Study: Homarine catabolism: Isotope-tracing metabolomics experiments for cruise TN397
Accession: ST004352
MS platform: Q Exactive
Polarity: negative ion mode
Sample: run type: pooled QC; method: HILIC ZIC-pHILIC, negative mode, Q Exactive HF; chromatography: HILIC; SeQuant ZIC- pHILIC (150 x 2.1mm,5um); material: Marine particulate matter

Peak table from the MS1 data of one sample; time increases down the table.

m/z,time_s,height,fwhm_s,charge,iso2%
77.9684,482,8.4e4,75,-,-
110.0349,484,3.8e5,13,-,-
80.8774,484,3.1e5,7,-,-
76.9869,484,2.9e5,8,-,-
78.8808,484,2.7e5,6,-,-
80.9533,484,1.9e5,8,-,-
80.9546,484,1.1e5,23,-,-
78.9045,484,9.4e4,22,-,-
213.0735,484,8.9e4,8,-,-
133.0592,484,7.6e4,11,-,-
267.0738,484,3.7e5,18,-,-
61.0012,484,3.7e5,6,-,-
180.8415,484,1.9e5,32,-,-
78.9540,484,1.6e5,8,-,-
215.0739,484,1.1e5,58,-,-
78.9051,484,1.1e5,26,-,-
104.0243,484,8.6e4,10,-,-
96.9106,484,8.0e4,17,-,-
80.9023,485,1.3e5,26,-,-
158.0466,485,5.0e4,22,-,-
218.8959,486,9.6e4,23,-,-
208.1104,486,8.6e4,4,-,-
138.0220,486,7.6e4,18,-,-
141.9217,486,6.7e4,11,-,-
170.9962,486,6.3e4,8,-,-
266.0898,487,1.4e5,16,-,-
176.9041,487,1.0e5,51,-,-
156.9970,488,1.3e5,11,-,-
88.0029,488,8.6e4,54,-,-
96.9837,489,1.4e5,54,-,-
78.9308,490,7.9e4,17,-,-
152.9950,491,1.8e5,12,-,-
158.8443,491,7.3e4,13,-,-
162.8402,491,6.1e4,20,-,-
301.8886,492,2.0e5,5,-,-
138.0664,492,1.8e5,37,-,-
72.9919,492,8.6e4,7,-,-
120.0193,492,8.6e4,12,-,-
72.0079,492,7.8e4,34,-,-
135.0554,492,7.5e4,27,-,-
216.0890,492,6.8e4,20,-,-
185.0828,492,5.5e4,12,-,-
164.0458,492,5.2e4,7,-,-
76.0028,493,1.0e5,25,-,-
162.0777,493,9.2e4,20,-,-
190.0729,493,8.7e4,22,-,-
110.0237,493,5.8e4,19,-,-
121.0398,494,1.5e5,9,-,-
173.0827,494,1.3e5,8,-,-
61.0270,494,1.2e5,12,-,-
135.0303,494,1.1e5,24,-,-
255.8818,494,9.9e4,26,-,-
146.0351,494,9.3e4,20,-,-
161.0825,494,8.6e4,27,-,-
202.0732,494,8.5e4,9,-,-
173.0461,494,8.4e4,14,-,-
129.0911,494,8.0e4,22,-,-
94.9127,494,8.0e4,25,-,-
160.0509,494,7.2e4,7,-,-
108.0386,494,7.1e4,18,-,-
174.0780,494,6.9e4,14,-,-
156.0560,494,6.5e4,15,-,-
165.0776,494,5.6e4,6,-,-
135.9700,494,5.5e4,9,-,-
79.0290,495,5.8e4,7,-,-
80.0106,495,5.2e4,8,-,-
182.8244,497,2.2e5,31,-,-
160.8423,497,1.5e5,36,-,-
61.0046,499,1.3e5,8,-,-
290.0072,499,7.4e4,23,-,-
61.0358,499,1.3e5,10,-,-
78.9657,499,7.5e4,49,-,-
165.0187,499,6.8e4,30,-,-
96.9763,500,4.8e5,91,-,-
67.0289,500,1.2e5,19,-,-
61.0262,500,7.1e4,8,-,-
358.8741,500,5.4e4,7,-,-
188.0574,500,4.6e4,6,-,-
152.0015,500,4.4e4,10,-,-
61.0364,501,1.1e5,8,-,-
137.0460,501,6.6e4,7,-,-
93.0002,501,5.7e4,7,-,-
95.0603,501,5.3e4,35,-,-
123.0667,501,5.0e4,5,-,-
61.0169,502,5.6e5,5,-,-
208.1101,502,6.6e4,9,-,-
61.0166,504,4.9e5,8,-,-
256.8790,504,5.3e4,25,-,-
101.0345,504,5.3e4,24,-,-
173.0461,504,4.8e4,6,-,-
128.0344,505,2.1e5,18,-,-
61.0052,505,1.3e5,5,-,-
191.0935,505,5.8e4,18,-,-
115.0503,505,5.0e4,13,-,-
76.9899,505,4.4e4,6,-,-
134.9596,505,4.3e4,28,-,-
90.9702,506,1.9e5,45,-,-
127.0503,506,8.1e4,44,-,-
141.0006,506,5.7e4,31,-,-
82.9598,506,5.4e4,41,-,-
284.2680,506,5.0e4,63,-,-
112.0142,506,4.7e4,14,-,-
330.8618,507,8.8e4,29,-,-
98.9657,508,3.8e5,71,-,-
100.9845,508,1.1e5,71,-,-
61.0103,508,4.8e4,11,-,-
91.0210,509,2.0e5,15,-,-
105.0182,509,5.1e4,8,-,-
87.0188,510,7.8e4,36,-,-
471.9434,510,6.7e4,22,-,-
76.9868,511,3.1e5,5,-,-
74.9926,511,2.2e5,79,-,-
172.9573,511,1.8e5,17,-,-
116.9275,511,7.8e4,29,-,-
154.9466,511,5.9e4,19,-,-
173.0826,512,1.3e5,8,-,-
136.0395,512,1.0e5,10,-,-
72.9919,512,7.7e4,9,-,-
61.0366,512,6.5e4,37,-,-
92.0324,512,6.5e4,32,-,-
203.0933,512,4.5e4,33,-,-
108.0386,513,7.5e4,8,-,-
137.0456,513,4.4e4,7,-,-
112.0507,513,4.3e4,7,-,-
98.0349,514,7.3e4,26,-,-
85.0396,514,5.4e4,9,-,-
157.0115,514,4.8e4,19,-,-
178.0721,514,4.4e4,9,-,-
133.0591,515,7.8e4,9,-,-
173.0461,515,7.7e4,7,-,-
158.0716,515,6.8e4,6,-,-
84.0272,515,6.5e4,19,-,-
225.0892,515,6.4e4,28,-,-
158.0465,515,5.5e4,7,-,-
174.0666,515,5.5e4,18,-,-
129.0296,515,4.9e4,67,-,-
112.0394,515,4.8e4,17,-,-
142.0401,515,4.7e4,20,-,-
79.9562,516,5.5e4,44,-,-
138.0664,517,1.8e5,9,-,-
216.0889,517,7.7e4,30,-,-
94.0036,517,4.8e4,8,-,-
116.0343,517,4.3e4,5,-,-
146.0452,519,5.9e4,9,-,-
94.9239,520,8.8e4,7,-,-
239.1399,520,4.2e4,18,-,-
135.9700,521,6.0e4,30,-,-
164.0823,521,4.7e4,27,-,-
115.0502,521,4.5e4,15,-,-
174.9061,522,9.7e4,69,-,-
61.0270,523,7.8e4,12,-,-
139.0504,523,6.8e4,29,-,-
201.0777,523,6.1e4,34,-,-
242.0784,523,5.4e4,15,-,-
193.0727,523,4.6e4,15,-,-
61.0430,524,5.2e4,29,-,-
213.0890,524,4.5e4,9,-,-
164.0459,527,6.7e4,22,-,-
158.0716,527,4.2e4,16,-,-
180.0521,528,2.0e5,16,-,-
61.0040,528,8.1e4,19,-,-
210.0592,529,9.4e4,20,-,-
213.0738,529,8.9e4,9,-,-
128.0091,529,5.8e4,6,-,-
96.9199,529,4.8e4,26,-,-
93.0195,530,1.1e5,7,-,-
209.9339,530,1.1e5,30,-,-
256.0596,530,8.6e4,12,-,-
183.9510,530,4.7e4,54,-,-
211.9310,530,4.6e4,37,-,-
239.1061,530,4.3e4,21,-,-
178.0364,531,5.8e4,14,-,-
222.9700,531,4.3e4,5,-,-
155.9103,532,2.4e5,38,-,-
91.0210,532,1.6e5,43,-,-
182.9295,532,1.0e5,20,-,-
138.8744,532,6.7e4,40,-,-
159.9047,532,6.5e4,30,-,-
101.0345,532,5.7e4,16,-,-
68.0242,532,5.6e4,19,-,-
134.8937,533,3.3e5,58,-,-
169.8333,533,9.5e4,16,-,-
107.0369,533,6.0e4,14,-,-
156.0559,533,5.6e4,14,-,-
152.0016,533,5.2e4,12,-,-
201.1128,533,4.8e4,9,-,-
143.0355,533,4.8e4,10,-,-
95.0603,533,4.4e4,10,-,-
136.0507,534,4.6e5,12,-,-
66.0085,534,4.1e5,4,-,-
163.0618,534,4.0e5,12,-,-
122.0350,534,3.9e5,12,-,-
159.0669,534,2.7e5,10,-,-
93.0083,534,2.6e5,7,-,-
147.0668,534,2.6e5,12,-,-
108.0192,534,2.4e5,12,-,-
175.0616,534,2.3e5,23,-,-
84.0192,534,2.1e5,11,-,-
186.0779,534,2.0e5,18,-,-
97.0396,534,1.8e5,28,-,-
